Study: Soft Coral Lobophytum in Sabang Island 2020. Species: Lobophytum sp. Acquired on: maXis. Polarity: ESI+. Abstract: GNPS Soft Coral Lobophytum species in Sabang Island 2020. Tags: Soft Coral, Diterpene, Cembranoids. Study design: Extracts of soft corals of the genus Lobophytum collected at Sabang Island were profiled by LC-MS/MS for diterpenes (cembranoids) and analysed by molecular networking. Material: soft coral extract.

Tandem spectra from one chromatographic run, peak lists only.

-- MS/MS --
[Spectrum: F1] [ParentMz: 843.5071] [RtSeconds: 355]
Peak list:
(339.1829 2.0),(467.2726 2.0),(468.2738 0.6),(510.2923 0.8),(527.2956 28.3)
(528.2988 9.4),(529.3028 1.8),(783.4856 1.0),(784.4882 0.6),(825.4969 1.4)
(826.4998 0.7),(841.4900 0.5),(843.5070 100.0)

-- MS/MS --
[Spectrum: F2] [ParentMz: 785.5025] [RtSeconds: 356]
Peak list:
(107.0554 32.9),(109.0717 27.4),(121.0729 23.6),(123.0891 18.5),(135.0898 58.9)
(145.0750 18.4),(147.0911 34.1),(159.0937 18.7),(161.1081 35.9),(175.0528 63.4)
(189.0689 25.6),(189.1425 23.2),(201.1413 21.3),(203.0849 30.1),(215.0876 23.2)
(229.1041 18.6),(255.1213 18.7),(259.1537 38.1),(295.1554 20.3),(405.2695 27.6)
(415.2194 45.0),(431.2855 18.2),(433.2300 89.7),(434.2303 26.6),(445.2313 18.8)
(451.2419 54.1),(452.2490 21.4),(467.2701 35.1),(503.2775 29.1),(671.4491 21.9)
(689.4553 44.2),(690.4600 34.2),(707.4672 66.4),(708.4703 44.7),(783.4812 100.0)
(785.4937 20.6)

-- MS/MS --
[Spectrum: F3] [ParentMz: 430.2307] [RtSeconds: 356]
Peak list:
(81.0354 8.7),(107.0555 9.4),(109.0712 12.7),(121.0725 8.8),(123.0889 12.3)
(133.0745 9.7),(135.0900 20.1),(137.0329 19.1),(147.0907 10.4),(161.1085 10.1)
(173.1101 9.3),(175.0529 20.2),(183.0833 9.8),(225.1018 9.7),(233.1028 50.0)
(242.1075 100.0),(243.1152 9.3),(251.1134 17.5),(253.1179 18.1),(254.0906 11.4)
(272.1237 9.9),(311.1544 15.3),(329.1694 22.7),(347.1800 46.8),(348.1821 10.7)
(349.1916 14.8),(355.1482 16.6),(358.1873 10.8),(373.1584 18.7),(382.2074 11.3)
(391.1692 18.7),(391.2115 50.5),(391.7157 20.2),(400.2177 44.1),(400.7207 16.8)
(430.2279 9.9)

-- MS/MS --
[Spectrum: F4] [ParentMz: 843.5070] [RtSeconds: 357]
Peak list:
(339.1830 1.3),(467.2716 2.1),(468.2762 0.5),(509.2847 0.9),(510.2926 2.0)
(511.2973 0.8),(527.2958 32.1),(528.2992 10.1),(529.3023 2.0),(783.4843 1.1)
(784.4854 0.6),(825.4969 3.1),(826.5003 1.7),(827.5035 0.5),(841.4877 0.5)
(843.5071 100.0)

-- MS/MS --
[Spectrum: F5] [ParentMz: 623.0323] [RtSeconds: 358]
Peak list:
(289.9293 4.9),(331.9437 7.8),(351.9509 5.7),(393.9630 14.4),(413.9699 9.7)
(415.9654 10.0),(455.9819 14.4),(457.9784 4.6),(475.9883 15.7),(477.9857 27.8)
(540.0040 77.3),(541.0080 8.5),(558.0157 24.4),(559.0182 4.2),(623.0316 100.0)

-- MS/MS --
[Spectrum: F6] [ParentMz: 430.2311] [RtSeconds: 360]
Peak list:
(93.0373 8.7),(95.0553 9.0),(107.0542 18.1),(109.0706 16.2),(121.0729 14.1)
(123.0890 14.9),(133.0734 11.4),(135.0901 42.6),(137.0331 12.9),(147.0907 13.6)
(149.1090 12.8),(161.1079 11.6),(175.0519 22.4),(183.0832 13.9),(233.1030 59.9)
(234.1074 9.6),(242.1080 100.0),(243.1135 11.1),(251.1140 23.5),(253.1205 15.9)
(255.0948 10.0),(311.1586 13.2),(327.1528 8.8),(329.1678 36.0),(347.1797 62.2)
(348.1838 19.6),(355.1466 15.7),(369.2250 16.2),(373.1591 23.6),(382.2094 9.0)
(382.7109 11.3),(391.1710 23.9),(391.2141 25.9),(391.7121 12.8),(400.2189 29.5)
(400.7210 19.7)

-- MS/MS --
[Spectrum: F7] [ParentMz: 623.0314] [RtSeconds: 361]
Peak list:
(289.9290 5.3),(331.9423 7.9),(351.9508 6.2),(353.9471 3.9),(393.9634 15.4)
(413.9694 10.2),(415.9650 8.2),(455.9827 13.2),(457.9772 3.9),(475.9894 15.9)
(477.9856 26.6),(478.9812 3.7),(540.0044 80.2),(541.0069 10.9),(558.0153 27.3)
(623.0317 100.0)

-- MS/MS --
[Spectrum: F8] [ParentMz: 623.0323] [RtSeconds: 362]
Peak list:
(269.9229 4.5),(289.9306 6.0),(290.9132 4.3),(291.9270 3.9),(331.9429 8.6)
(351.9500 6.9),(353.9451 4.4),(393.9631 19.1),(413.9691 11.5),(415.9672 12.5)
(455.9827 15.8),(457.9774 4.8),(475.9893 18.6),(477.9846 32.7),(540.0039 82.4)
(541.0078 9.0),(558.0162 28.5),(623.0324 100.0)

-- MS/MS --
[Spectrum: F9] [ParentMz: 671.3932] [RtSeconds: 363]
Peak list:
(205.0656 1.7),(242.1120 1.2),(259.1122 0.7),(283.1156 0.9),(297.1679 1.1)
(326.1729 1.4),(339.1818 24.1),(340.1865 6.7),(341.1950 1.3),(347.1767 1.4)
(353.1628 21.0),(354.1681 5.7),(355.1777 63.2),(356.1818 12.4),(357.1931 1.9)
(358.1878 0.8),(365.1915 0.8),(369.1957 1.5),(373.1938 0.8),(383.2163 0.9)
(398.2260 0.9),(419.1944 1.0),(497.2033 0.7),(519.1616 18.4),(520.1654 11.4)
(521.1694 6.4),(522.1599 1.5),(537.1780 0.8),(538.1869 0.7),(581.2320 1.6)
(627.4035 2.3),(644.4120 0.8),(653.3760 2.6),(655.3911 0.7),(669.3756 26.3)
(671.3932 100.0)

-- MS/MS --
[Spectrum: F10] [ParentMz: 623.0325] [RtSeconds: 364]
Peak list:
(289.9294 5.4),(331.9427 9.4),(333.9381 3.7),(351.9497 5.8),(393.9631 14.5)
(413.9693 9.1),(415.9659 9.4),(455.9840 15.4),(457.9770 5.5),(475.9904 18.6)
(477.9842 31.3),(478.9824 3.9),(540.0041 80.7),(541.0094 9.5),(558.0165 26.1)
(623.0325 100.0)

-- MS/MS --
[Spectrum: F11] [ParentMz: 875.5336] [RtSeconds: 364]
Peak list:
(107.0559 1.1),(314.1267 0.9),(347.1816 1.0),(353.1930 1.1),(363.1502 1.3)
(365.1970 4.6),(371.2109 2.9),(372.2201 1.1),(391.2442 0.9),(451.2457 1.1)
(467.2752 1.4),(469.2696 0.9),(499.1973 1.1),(527.2952 31.9),(528.3024 8.7)
(529.3073 1.7),(541.2584 1.0),(542.2869 1.0),(543.2886 7.4),(544.2994 1.8)
(618.3953 0.9),(799.5128 0.9),(813.4249 1.1),(813.4596 1.2),(814.4366 1.1)
(815.4539 0.9),(815.5121 2.0),(816.4749 0.9),(831.4397 3.0),(832.4498 2.8)
(859.4780 0.9),(861.4847 1.3),(871.4946 1.0),(872.5018 3.2),(873.5098 35.0)
(875.5314 100.0)

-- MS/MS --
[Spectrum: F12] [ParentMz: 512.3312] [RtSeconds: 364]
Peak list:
(71.0493 9.5),(75.0087 19.5),(80.9373 2.7),(83.0499 2.1),(85.0676 16.8)
(88.0062 38.6),(89.0108 2.6),(97.0700 3.6),(98.9526 100.0),(99.0852 5.6)
(106.0183 29.4),(111.0890 2.5),(113.1037 3.3),(116.9669 5.2),(127.1207 3.6)
(141.1347 2.9),(154.9860 80.4),(155.1561 3.1),(155.9892 2.5),(167.9838 6.0)
(169.1758 3.4),(172.9983 48.2),(174.0026 2.5),(183.1905 2.9),(185.9943 21.6)
(211.2230 2.1),(327.3145 37.0),(328.3195 8.5),(402.2520 11.8),(403.2564 2.4)
(407.2849 16.1),(408.2917 3.6),(425.2986 27.1),(426.2995 6.1),(509.3133 2.3)
(510.3925 2.1)

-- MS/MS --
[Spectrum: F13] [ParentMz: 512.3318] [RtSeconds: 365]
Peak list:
(71.0493 6.7),(75.0086 16.7),(85.0674 22.3),(88.0056 48.1),(89.0104 2.1)
(97.0694 2.7),(98.9527 100.0),(99.0852 4.3),(106.0190 24.2),(111.0888 2.1)
(113.1030 6.4),(116.9656 4.5),(141.1369 4.3),(154.9856 72.6),(155.1560 2.9)
(167.9821 3.5),(169.1712 3.9),(172.9991 36.2),(183.1882 3.4),(185.9954 17.8)
(197.2076 2.2),(253.2742 2.0),(324.3130 2.9),(327.3141 32.9),(328.3172 8.3)
(329.3269 2.5),(338.2939 2.1),(402.2546 12.1),(403.2546 2.9),(407.2852 11.9)
(408.2864 2.5),(425.2962 25.8),(426.3013 8.0),(460.3112 2.1),(478.3286 3.3)
(509.3156 2.2)

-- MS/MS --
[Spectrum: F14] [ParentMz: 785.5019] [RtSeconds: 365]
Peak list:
(107.0551 2.4),(109.0709 2.2),(121.0729 2.0),(135.0901 4.4),(145.0747 1.7)
(147.0918 2.4),(149.1068 2.4),(153.1025 1.9),(159.0922 2.0),(175.0529 6.7)
(175.1253 2.7),(187.0541 1.7),(189.1413 1.5),(203.1587 1.5),(217.1763 2.1)
(259.1534 2.5),(319.2151 1.8),(339.1827 4.2),(431.2873 2.8),(463.2050 5.6)
(467.2721 100.0),(468.2766 33.0),(469.2803 6.4),(479.2030 2.0),(503.2759 5.9)
(504.2828 2.0),(517.2894 1.6),(689.4572 3.4),(690.4611 1.6),(707.4679 5.7)
(708.4737 3.2),(735.4216 2.2),(753.4395 2.7),(782.4734 3.8),(783.4841 95.6)
(785.4922 15.3)

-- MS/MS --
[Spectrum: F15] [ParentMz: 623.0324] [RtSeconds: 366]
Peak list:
(289.9296 4.0),(329.9480 3.6),(331.9427 8.5),(351.9500 5.8),(393.9637 13.9)
(413.9713 11.9),(415.9650 10.7),(455.9825 15.0),(457.9795 5.2),(475.9892 14.7)
(477.9840 29.2),(540.0038 75.5),(541.0065 8.8),(558.0149 21.4),(623.0321 100.0)

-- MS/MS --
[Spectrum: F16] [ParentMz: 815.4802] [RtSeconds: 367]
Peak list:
(353.1997 1.2),(407.2100 2.4),(407.7102 1.3),(416.2160 5.8),(416.7178 3.4)
(417.2185 1.4),(485.2832 9.9),(486.2883 3.0),(487.2921 1.0),(797.4701 0.8)
(812.4713 0.8),(812.9725 0.6),(813.4821 1.1),(815.4911 100.0)

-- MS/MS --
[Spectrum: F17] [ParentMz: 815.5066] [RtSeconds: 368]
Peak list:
(135.0899 0.6),(175.0533 0.9),(353.1991 1.8),(416.2272 0.9),(416.7313 0.9)
(467.2693 0.6),(485.2827 17.7),(486.2878 5.3),(487.2896 1.3),(813.4864 2.1)
(815.5081 100.0)

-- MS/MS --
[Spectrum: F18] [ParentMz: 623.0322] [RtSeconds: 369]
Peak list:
(289.9279 3.7),(331.9433 8.6),(351.9514 6.1),(353.9474 4.4),(393.9619 17.2)
(413.9694 10.1),(415.9667 10.7),(455.9818 16.3),(457.9781 5.0),(475.9904 17.9)
(477.9851 30.2),(540.0040 83.1),(541.0056 9.2),(558.0148 25.5),(623.0322 100.0)

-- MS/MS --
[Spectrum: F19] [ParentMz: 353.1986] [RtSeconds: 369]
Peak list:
(85.0315 0.8),(93.0376 1.8),(95.0534 1.0),(124.9896 0.8),(133.0757 2.1)
(135.0543 0.9),(140.9975 0.8),(145.0751 2.0),(147.0163 0.9),(147.0869 0.8)
(149.1007 0.8),(152.0551 0.9),(158.0772 1.1),(159.0361 1.0),(159.0909 1.1)
(163.0851 0.8),(165.0663 0.9),(171.0927 1.1),(179.0497 0.9),(182.0132 1.1)
(185.1046 1.3),(187.0871 0.9),(187.1264 0.8),(195.0099 0.8),(195.0831 0.9)
(199.1241 1.1),(203.0865 1.1),(211.0055 0.8),(215.1224 0.8),(227.1226 0.8)
(281.1752 0.9),(305.1008 0.9),(309.1462 1.0),(309.1963 0.8),(337.1361 1.0)
(353.1991 100.0)

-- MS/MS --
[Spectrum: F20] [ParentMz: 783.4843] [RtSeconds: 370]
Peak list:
(319.2139 0.6),(339.1837 3.0),(340.1860 0.7),(465.2581 1.5),(467.2725 27.0)
(468.2765 8.5),(469.2782 1.5),(739.4912 0.5),(765.4761 0.5),(781.4716 1.5)
(783.4842 100.0)

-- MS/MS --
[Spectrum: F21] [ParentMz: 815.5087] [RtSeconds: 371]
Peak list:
(121.0723 0.6),(135.0907 1.1),(145.0768 0.7),(147.0919 0.7),(161.1077 0.7)
(175.0521 3.0),(353.1993 7.5),(354.2019 1.8),(387.2313 0.7),(415.2237 0.6)
(416.2271 2.3),(416.7285 1.1),(417.2344 0.5),(431.2906 0.5),(447.2475 0.5)
(449.2281 0.8),(463.2438 1.6),(467.2710 0.8),(483.2655 0.6),(484.2777 0.7)
(485.2833 28.6),(486.2878 8.3),(487.2893 1.4),(813.4877 3.2),(815.5081 100.0)

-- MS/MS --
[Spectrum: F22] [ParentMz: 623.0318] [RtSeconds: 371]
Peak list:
(289.9304 3.8),(329.9468 3.8),(331.9425 8.8),(351.9511 5.6),(373.9550 3.6)
(393.9637 15.8),(413.9700 11.0),(415.9663 9.3),(455.9810 14.1),(457.9800 4.8)
(475.9890 16.1),(477.9853 29.6),(540.0035 82.3),(541.0076 8.3),(558.0154 25.2)
(623.0312 100.0)

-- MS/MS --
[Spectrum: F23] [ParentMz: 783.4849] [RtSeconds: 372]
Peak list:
(135.0904 0.9),(159.0920 0.5),(175.0535 0.8),(259.1546 0.6),(319.2209 0.6)
(339.1825 3.5),(340.1859 1.2),(353.1985 0.9),(415.1805 0.5),(433.2296 0.8)
(434.3324 2.9),(435.3314 0.7),(449.2570 0.7),(465.2569 2.4),(466.2618 1.0)
(467.2728 32.9),(468.2769 8.9),(469.2832 2.4),(485.2831 0.6),(707.4730 0.6)
(713.4061 1.1),(739.4914 0.7),(748.4634 0.5),(765.4781 1.3),(766.4785 0.8)
(781.4670 6.0),(783.4846 100.0)

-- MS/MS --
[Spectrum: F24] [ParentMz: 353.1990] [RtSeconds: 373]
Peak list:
(93.0368 1.1),(95.0523 1.0),(105.0380 1.0),(107.0563 0.9),(109.0713 1.4)
(123.0519 1.9),(124.0557 1.4),(133.0743 2.4),(135.0888 0.9),(143.0587 1.3)
(145.0760 2.5),(149.1082 1.0),(157.0746 1.2),(159.0901 1.7),(170.0657 1.0)
(171.0929 0.8),(173.1160 0.8),(180.1270 0.8),(187.0582 0.8),(188.0738 1.2)
(194.0779 1.3),(195.0842 1.1),(196.0753 1.3),(197.1131 1.4),(203.0219 0.9)
(203.0839 1.2),(204.0878 1.3),(206.9151 0.8),(223.0439 0.9),(294.2032 0.9)
(295.2018 0.9),(311.1218 0.9),(335.2114 0.8),(337.1386 1.2),(339.1548 1.3)
(353.1990 100.0)

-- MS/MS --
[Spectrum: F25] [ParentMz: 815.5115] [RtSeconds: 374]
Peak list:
(339.1857 0.6),(349.2650 0.8),(353.1992 3.5),(354.2043 1.0),(355.2164 0.5)
(416.2250 0.7),(467.2737 2.5),(468.2795 2.0),(483.2649 0.9),(485.2833 37.4)
(486.2871 12.1),(487.2902 2.4),(783.4865 1.8),(784.4860 0.7),(812.4840 0.6)
(813.4866 2.1),(815.5104 100.0)

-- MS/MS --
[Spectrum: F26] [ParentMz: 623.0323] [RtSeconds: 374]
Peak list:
(289.9300 5.4),(331.9434 7.8),(351.9505 6.4),(353.9466 3.9),(393.9626 17.2)
(395.9591 3.8),(413.9703 9.4),(415.9659 11.5),(455.9813 15.9),(457.9770 4.5)
(475.9891 18.5),(477.9843 33.2),(540.0037 81.7),(541.0053 10.3),(558.0144 26.9)
(623.0319 100.0)

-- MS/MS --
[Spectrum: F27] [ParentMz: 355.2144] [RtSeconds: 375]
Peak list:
(109.0702 0.5),(131.0610 0.5),(188.0843 0.5),(353.1999 11.8),(355.2145 100.0)

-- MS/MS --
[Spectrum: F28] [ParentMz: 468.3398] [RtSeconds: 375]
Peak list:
(84.0475 1.1),(97.0689 1.0),(98.9525 5.0),(141.9999 1.9),(154.9859 6.0)
(172.9999 1.7),(294.3023 100.0),(295.3057 19.7),(296.3110 2.1),(312.3138 24.3)
(313.3170 5.4),(327.3160 2.2),(392.2841 7.5),(393.2870 1.8),(425.2981 1.9)
(448.3129 6.7),(449.3156 1.6),(466.3257 6.7)

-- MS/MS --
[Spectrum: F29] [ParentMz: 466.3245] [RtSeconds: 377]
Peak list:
(84.0474 1.6),(98.9521 1.4),(141.9998 1.1),(154.9858 5.5),(294.3022 100.0)
(295.3058 24.5),(296.3102 2.3),(312.3141 24.4),(313.3173 6.4),(392.2844 6.3)
(393.2872 1.4),(448.3130 6.1),(449.3161 1.8),(463.2368 1.6),(464.2309 4.2)
(466.3242 8.1)

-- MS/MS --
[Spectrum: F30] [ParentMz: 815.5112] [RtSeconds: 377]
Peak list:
(349.2635 1.0),(353.1979 7.0),(354.2005 1.7),(416.2256 1.2),(449.2284 1.0)
(466.2622 1.1),(467.2751 1.1),(483.2673 2.0),(485.2832 79.2),(486.2869 25.8)
(487.2916 5.1),(488.2957 1.0),(781.4714 0.8),(812.4869 0.9),(813.4916 6.6)
(815.5100 100.0)
